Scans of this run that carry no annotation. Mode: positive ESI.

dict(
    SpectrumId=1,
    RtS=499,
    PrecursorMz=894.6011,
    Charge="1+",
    mz=np.array([86.0971,184.0736]),
    ab=np.array([7,100])
)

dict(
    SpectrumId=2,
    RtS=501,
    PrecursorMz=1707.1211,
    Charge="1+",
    mz=np.array([125.0001,184.0736,185.0773]),
    ab=np.array([5,100,5])
)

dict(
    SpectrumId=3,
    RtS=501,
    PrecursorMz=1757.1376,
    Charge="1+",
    mz=np.array([125.0001,184.0736,185.0770]),
    ab=np.array([5,100,5])
)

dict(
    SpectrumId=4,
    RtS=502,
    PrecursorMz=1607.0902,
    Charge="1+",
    mz=np.array([125.0002,184.0737,185.0771]),
    ab=np.array([4,100,6])
)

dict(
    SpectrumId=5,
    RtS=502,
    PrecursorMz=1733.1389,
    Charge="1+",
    mz=np.array([125.0001,184.0736,185.0771]),
    ab=np.array([5,100,5])
)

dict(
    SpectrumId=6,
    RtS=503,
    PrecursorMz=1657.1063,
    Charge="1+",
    mz=np.array([184.0736,185.0770]),
    ab=np.array([100,6])
)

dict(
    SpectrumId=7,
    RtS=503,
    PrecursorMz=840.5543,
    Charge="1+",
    mz=np.array([86.0970,184.0736]),
    ab=np.array([8,100])
)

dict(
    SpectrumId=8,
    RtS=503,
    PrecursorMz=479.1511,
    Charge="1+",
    mz=np.array([97.0112,479.1521]),
    ab=np.array([100,8])
)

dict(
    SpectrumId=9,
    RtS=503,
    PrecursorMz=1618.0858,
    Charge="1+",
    mz=np.array([125.0003,184.0736]),
    ab=np.array([4,100])
)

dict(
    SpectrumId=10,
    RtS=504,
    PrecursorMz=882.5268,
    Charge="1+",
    mz=np.array([86.0970,125.0003,184.0736,185.0771,186.0781,187.0810,697.5170]),
    ab=np.array([12,6,100,35,24,4,5])
)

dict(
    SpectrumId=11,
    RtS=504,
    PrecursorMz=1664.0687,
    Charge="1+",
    mz=np.array([125.0002,184.0736,878.5696]),
    ab=np.array([4,100,4])
)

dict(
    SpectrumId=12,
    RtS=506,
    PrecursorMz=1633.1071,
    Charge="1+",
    mz=np.array([125.0001,184.0736,185.0771]),
    ab=np.array([4,100,5])
)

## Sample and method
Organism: Danio rerio
MS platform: Thermo Q Exactive HF-X Orbitrap
Sample: material: muscle; method: reversed phase C18, positive/negative switching, lipidomics; time: 4 weeks; genotype: wild type; chromatography: Reversed phase; ACQUITY UPLC BEH C18 (100 x 2.1mm,1.7um)
Study: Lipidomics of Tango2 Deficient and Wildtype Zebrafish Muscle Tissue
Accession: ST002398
